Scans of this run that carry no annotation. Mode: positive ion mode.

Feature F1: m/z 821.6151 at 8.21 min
125.1000:17 133.0971:19 184.0717:100 185.0714:27 189.1292:16 226.9559:14 246.9614:12 273.9793:13 339.2938:17 419.2620:13 476.7382:14 488.0112:16 532.2399:13 571.4732:16 597.5033:15 686.5656:12 695.4685:17 702.4285:15 705.4507:12 754.6334:12 755.4964:13 758.4937:16 766.5797:12 780.7144:14 806.5737:15 818.5807:21 819.5333:12 821.6106:15

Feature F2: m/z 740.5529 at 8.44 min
86.1012:6 104.1055:5 111.1215:6 125.0000:5 125.1334:6 146.9823:6 157.0969:5 184.0729:100 185.0784:8 186.0717:7 195.0058:7 263.2673:5 339.2996:5 380.2898:5 395.2665:5 534.5176:5 549.4735:7 557.4724:5 561.2478:5 599.5612:5 601.5390:5 602.5194:5 603.2760:5 603.5316:11 666.5031:5 680.5062:5 681.5016:8 682.4960:7

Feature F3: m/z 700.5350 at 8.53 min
124.9972:8 143.0064:6 151.1154:6 151.1349:6 154.8230:6 162.8091:6 183.2274:11 184.0750:100 185.0645:10 247.2464:8 253.1705:7 270.9677:6 279.2468:7 280.2643:6 337.2707:27 338.2805:7 339.0840:6 339.2830:15 340.2937:8 364.2503:6 446.1300:7 481.1289:6 490.8622:6 561.5303:13 561.6160:9 563.5114:6 600.4920:6 604.5323:6

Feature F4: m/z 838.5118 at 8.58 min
146.9822:12 183.9169:13 184.0717:100 185.0818:13 232.9126:11 291.2693:10 295.3138:13 330.0952:12 415.2427:11 465.3661:10 519.1191:10 575.5563:10 597.4844:16 598.4811:10 635.5666:11 679.2782:11 721.4835:25 722.4689:12 723.4932:14 749.5101:10 755.5438:10 780.5516:32 781.5419:34 782.5607:18 785.5927:11 812.5028:10 818.6284:10 835.6050:12

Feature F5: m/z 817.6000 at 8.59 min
86.1086:7 97.1090:9 125.0002:8 133.0928:8 146.9794:12 147.1245:7 152.0282:7 164.9870:7 179.1281:8 184.0740:100 186.0718:7 216.1129:8 270.2219:7 272.0025:10 574.5695:8 580.4695:7 597.4800:12 611.5328:7 614.5540:7 695.4597:10 725.6318:10 757.5058:14 757.6686:7 758.5642:17 759.5137:11 759.5796:9 781.5549:8 814.6306:7

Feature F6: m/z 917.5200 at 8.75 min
146.9814:43 157.1419:56 176.0736:47 215.1643:62 295.7104:56 324.9973:43 353.2678:43 381.8581:48 452.8269:53 470.7942:66 498.2761:38 524.3201:42 562.5397:53 584.1348:52 597.4729:72 598.3943:41 653.5134:39 656.7138:44 722.4763:63 732.5459:46 754.5330:42 757.0126:55 766.5210:53 778.5551:43 780.5519:100 781.5483:56 788.5596:42 833.5586:43

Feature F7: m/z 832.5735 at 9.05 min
86.0946:10 95.0841:10 129.1094:10 162.0537:14 164.9914:9 184.0728:100 185.0777:10 199.9445:10 208.0044:11 286.0003:11 447.8649:9 470.2714:10 561.5300:10 577.2020:10 602.5141:12 619.9017:11 620.1220:10 629.5559:11 647.5189:9 649.5080:16 651.5305:10 739.4961:10 748.5243:10 768.5240:10 776.5287:12 780.5294:9 806.5402:12 832.5747:20

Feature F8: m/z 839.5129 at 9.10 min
86.0949:13 108.8739:12 122.1098:13 146.9834:32 166.0641:12 179.1040:12 184.0739:100 186.0870:13 337.3251:11 341.3055:11 362.9124:11 400.8270:11 443.3331:11 484.7236:12 520.3196:12 597.4946:28 598.4567:12 721.4788:22 722.4745:18 754.5406:11 780.5524:56 781.5433:20 782.5423:23 784.5363:12 784.5873:25 785.5851:20 837.5900:13 839.5005:11

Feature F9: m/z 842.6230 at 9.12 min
115.0705:11 146.9843:12 161.0962:14 173.1628:11 184.0740:100 185.0779:10 190.0107:11 207.9932:12 295.1428:12 315.2234:12 317.1640:13 339.2777:11 508.8119:12 522.3350:12 526.3180:11 653.5532:14 657.5079:13 660.5282:10 723.5284:10 780.5681:36 781.5297:28 782.5753:12 784.5377:15 784.5999:18 785.6068:16 789.5644:14 840.5559:14 840.5916:22

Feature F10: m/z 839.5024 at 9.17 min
125.0048:17 140.0740:16 146.9847:47 165.0108:19 184.0737:100 185.0798:41 185.1135:29 301.2781:16 305.9717:19 342.8654:16 385.2769:20 537.7274:20 592.0272:18 597.4774:17 635.5375:17 643.7883:17 657.5198:18 658.5499:21 721.4706:39 755.5430:19 776.4908:17 780.5558:66 781.5585:48 783.5449:20 784.5800:17 789.5364:21 837.3483:19 837.6304:18

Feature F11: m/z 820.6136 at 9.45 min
86.0997:7 97.1052:4 112.9207:5 124.0974:5 124.9981:5 126.0012:5 164.0061:4 184.0748:100 185.0761:11 197.0742:4 470.9498:4 512.8116:5 570.4227:4 578.2405:4 613.6040:4 687.4379:4 757.5424:5 758.5091:5 758.5721:4 759.5441:6 763.5743:4 766.5696:6 780.5474:6 806.5688:5 816.5673:5 817.6050:5 818.6049:7 820.6149:12

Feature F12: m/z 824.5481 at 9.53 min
117.0799:7 121.0209:9 124.9982:7 142.0052:7 146.9799:7 161.1320:7 184.0738:100 185.0753:10 186.0696:6 188.0844:8 216.1105:7 270.9682:7 289.0723:10 328.7250:7 344.8784:7 423.1970:7 426.8321:7 459.2482:8 537.8107:7 612.6843:7 695.4656:7 754.5197:12 763.4819:7 766.5661:11 780.5428:7 806.5773:9 820.5257:8 820.5953:7

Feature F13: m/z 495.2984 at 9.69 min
85.1007:9 135.0054:6 184.0732:5 184.8871:6 185.9010:6 208.1280:5 268.3070:5 305.1370:5 307.1300:5 309.1086:6 314.0492:7 319.2208:6 341.6877:7 345.2319:7 362.2236:7 363.1916:10 363.2231:5 376.1957:5 388.9527:7 400.7754:5 411.4676:8 414.8456:7 419.2585:6 440.9173:6 474.1252:5 491.0688:6 492.5104:6 495.3001:100

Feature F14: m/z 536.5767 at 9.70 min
125.1335:9 151.1299:11 165.0743:10 182.8965:12 183.0955:11 189.0283:12 206.8909:9 216.9114:11 223.9593:13 270.3166:8 282.2760:13 282.3145:9 284.2885:14 285.0835:9 295.0883:11 299.3064:10 329.9398:11 340.3588:9 417.2542:11 424.8167:14 467.0786:10 482.5904:10 483.5560:12 495.3058:18 496.2997:17 497.2951:10 527.8928:11 536.5809:100

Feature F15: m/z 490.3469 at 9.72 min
135.1209:8 145.9332:8 148.8098:7 161.1366:11 163.0220:8 168.0297:9 171.9563:8 201.8691:8 213.2351:8 243.8476:8 249.0697:30 250.0741:7 263.7321:8 265.0735:8 285.0969:7 304.1897:7 305.1299:63 306.1292:12 307.1314:11 327.0860:9 361.1928:100 362.1978:29 362.2562:13 363.2006:11 417.2486:32 418.2594:12 446.2596:10 473.3144:28

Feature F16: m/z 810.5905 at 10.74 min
80.9510:14 90.0090:14 146.9825:21 147.9960:14 164.9899:13 165.9309:14 184.0736:100 186.0825:15 216.9197:12 226.9448:12 227.9604:14 266.2593:11 295.8911:12 380.9878:14 524.3630:12 602.5123:13 623.5161:14 624.4915:18 625.5294:25 625.6039:13 626.5140:11 749.5203:13 756.5081:14 806.5912:13 807.5649:14 808.5867:23 808.7211:12 810.5867:18

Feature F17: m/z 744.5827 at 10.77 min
97.0972:13 125.0090:12 155.0208:13 176.0575:10 177.1169:16 184.0739:100 200.8564:10 207.1168:11 216.9211:18 226.9517:10 247.2492:12 254.8304:13 268.9651:16 292.9748:11 302.7940:10 312.7716:10 317.8866:11 361.2216:11 370.1511:11 437.8253:11 476.2527:10 491.7958:14 548.0782:12 592.8289:12 603.5215:24 604.5229:15 605.5517:11 618.0526:12

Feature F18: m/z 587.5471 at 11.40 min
80.9474:18 165.1149:11 167.0902:12 190.0598:19 216.9193:14 218.9124:13 222.9694:14 226.9458:21 246.0687:14 254.0405:15 254.8205:14 256.9129:14 272.1561:12 274.8619:11 284.9723:12 295.9148:13 305.9566:12 312.3038:13 316.9724:11 323.2035:11 340.4133:12 360.9831:14 382.8834:11 416.1984:15 434.2131:15 435.9840:12 567.2300:13 587.5510:100

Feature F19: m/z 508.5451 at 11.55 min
88.0769:6 90.9773:5 129.0892:5 144.1424:7 157.0869:6 163.0652:5 165.1227:5 176.0707:8 177.0692:6 184.8875:6 188.0674:5 195.9729:5 226.2558:5 242.2826:5 254.2563:6 254.2871:6 255.2272:6 256.2623:21 258.2859:5 282.3146:5 284.2907:12 285.2903:6 287.8289:5 315.1915:6 364.7741:5 379.3483:5 466.2195:7 508.5493:100

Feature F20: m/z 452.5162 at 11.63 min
80.9439:9 120.9876:7 125.0711:8 135.0007:14 135.9679:7 146.9170:9 147.0110:10 158.9686:9 159.0939:9 163.1082:13 164.0006:11 169.0283:7 184.8849:15 190.0545:10 191.0149:7 197.0458:8 216.9200:9 218.9214:11 228.2696:9 256.9099:8 261.1202:14 271.1243:14 284.0973:8 313.0809:7 383.1988:8 385.1782:8 395.1675:10 452.5202:100

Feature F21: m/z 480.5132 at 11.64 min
90.9759:20 151.0784:10 151.1469:9 158.9713:9 160.0331:9 162.0487:8 175.9507:9 176.0628:8 195.1084:10 206.8936:9 210.1575:9 216.9237:21 218.9153:12 218.9508:8 226.9490:15 228.9158:10 242.8458:9 256.2857:9 257.0788:9 258.0678:8 286.9896:8 287.1041:10 310.8338:8 339.2994:10 357.9418:10 361.1722:9 470.1853:8 480.5085:100

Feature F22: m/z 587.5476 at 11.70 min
135.0007:12 151.0150:9 158.9623:20 190.0217:12 197.0822:9 200.9539:9 203.9022:12 216.9158:9 220.9558:9 226.9531:15 227.9905:9 242.8398:10 246.0660:10 248.8711:10 252.8762:9 268.8478:10 269.9996:9 270.9935:11 353.1254:11 354.9433:9 376.8205:11 459.3406:11 473.1127:10 474.3155:11 517.2679:12 529.7898:9 566.6580:9 587.5511:100

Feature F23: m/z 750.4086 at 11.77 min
119.0909:9 120.9683:6 135.0033:7 164.0087:9 185.0728:7 216.9236:15 218.9235:8 230.9874:6 257.0763:8 276.9497:7 312.0520:6 312.8918:7 331.1548:6 334.8077:7 360.9768:6 361.2762:9 361.3395:6 410.3119:6 596.0726:6 598.8278:6 709.3775:100 709.5775:10 710.3884:45 711.3726:44 711.4957:6 712.3876:19 712.4782:7 713.3867:11

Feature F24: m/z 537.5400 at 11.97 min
90.9778:7 104.0102:8 107.9708:6 135.0014:6 140.9061:5 155.2048:6 158.9595:7 163.0028:7 177.1258:7 195.9685:7 216.9347:7 218.9286:5 240.2704:7 256.0104:5 259.2907:6 268.7807:6 269.0839:6 281.3009:16 282.2799:100 283.2832:11 283.3355:7 284.2886:11 299.3037:13 300.3089:12 353.1795:5 471.0117:5 492.5521:8 493.5590:7

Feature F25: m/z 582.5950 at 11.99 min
80.9497:15 90.9816:16 147.0162:14 148.8809:16 162.0497:13 184.8977:13 203.0384:15 208.8840:13 210.1904:13 216.9300:19 219.9327:15 226.9557:23 234.0133:15 253.0198:16 254.2394:16 254.2856:25 255.0476:16 265.0296:15 268.2953:15 281.2962:47 282.2826:100 283.2889:19 284.9239:13 289.1676:15 299.3062:71 300.3142:31 450.5135:14 492.5511:17

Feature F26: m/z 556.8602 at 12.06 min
90.9790:59 104.0074:53 162.0642:53 176.0659:43 193.0841:47 195.9676:48 205.8943:51 216.7827:54 216.9223:75 226.9510:100 233.0315:41 239.0323:54 243.8509:50 246.0631:45 269.3110:45 270.2841:42 283.3142:48 285.0367:48 289.0413:51 293.9558:45 299.3037:45 303.0434:54 320.9459:43 325.7897:50 465.5292:55 508.5462:54 508.5592:43 554.2391:45

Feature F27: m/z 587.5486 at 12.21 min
89.0573:9 90.9763:17 95.0842:8 104.0021:9 132.9918:8 134.0116:8 135.0077:8 162.9941:8 198.8779:10 202.9127:8 207.1025:10 231.9820:8 242.9606:8 260.9822:9 264.8405:8 282.2910:8 321.8687:8 321.9115:9 329.1854:8 360.9987:8 365.1464:9 368.9588:11 373.2248:8 486.2041:8 488.9476:8 580.3446:8 585.5282:9 587.5482:100

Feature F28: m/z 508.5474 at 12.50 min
104.0120:15 120.9884:13 133.0797:11 135.0015:13 148.0042:12 158.9646:16 169.0009:13 172.1112:11 189.1141:12 204.9436:16 209.1830:16 218.9198:12 242.0487:15 252.0658:13 254.2831:20 256.2078:14 256.2605:24 258.2802:15 269.3076:14 272.9654:12 281.2948:14 297.3514:14 365.1257:14 385.9769:11 465.8918:12 503.3142:14 506.6512:11 508.5472:100

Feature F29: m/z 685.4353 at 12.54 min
132.9831:13 148.0136:13 158.9585:13 176.0661:25 190.0251:13 204.9762:13 213.1342:14 216.9273:20 226.9506:22 228.9529:15 256.9715:14 275.9750:16 280.8943:14 284.8965:15 288.9676:14 298.9847:13 307.9294:13 315.9484:16 324.0097:13 352.9025:16 356.9923:15 368.9753:12 405.1383:13 413.1198:14 429.9181:14 430.7991:13 515.7517:14 685.4417:100

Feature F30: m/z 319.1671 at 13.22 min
138.0203:10 161.0762:8 185.0781:8 185.8958:8 192.1186:9 197.0853:9 198.0912:10 200.1446:8 206.0856:10 212.1034:17 213.1124:18 215.0883:9 221.1098:10 222.1008:9 223.1007:9 235.1023:11 237.1121:18 237.1398:10 238.1106:30 239.1215:8 245.7673:11 262.1066:10 263.1097:11 273.0201:8 277.1379:11 278.1332:14 279.1339:9 319.1669:100

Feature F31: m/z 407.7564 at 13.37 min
131.0002:49 131.9919:49 184.0677:46 240.0966:91 255.7992:47 270.9673:50 276.7209:46 279.1468:55 284.9190:50 307.8306:46 309.9968:47 312.0337:50 314.8140:50 320.8356:58 330.0588:54 330.8141:46 333.1414:52 334.3015:46 335.1710:61 336.1716:47 336.8004:82 338.7969:46 347.1514:46 349.2101:58 353.1797:74 355.1951:100 357.2427:56 382.8021:56

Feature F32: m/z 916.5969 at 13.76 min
125.0379:64 185.0914:68 384.3285:96 392.8792:75 625.6870:84 654.6261:84 665.6379:90 672.7036:62 673.7507:83 684.7395:99 697.8165:100 699.6557:85 703.6207:71 733.6055:64 740.5190:57 740.8653:64 744.7120:85 763.7488:72 764.5457:57 772.1333:81 788.5873:78 789.6428:58 790.5201:62 799.5557:71 830.9025:64 836.6657:58 887.2144:80 913.1407:67

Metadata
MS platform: maXis
Run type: blank
Method: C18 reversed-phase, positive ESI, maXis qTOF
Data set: Cross Sectional CF Sputum Samples
Tags: cystic fibrosis, sputum
Repository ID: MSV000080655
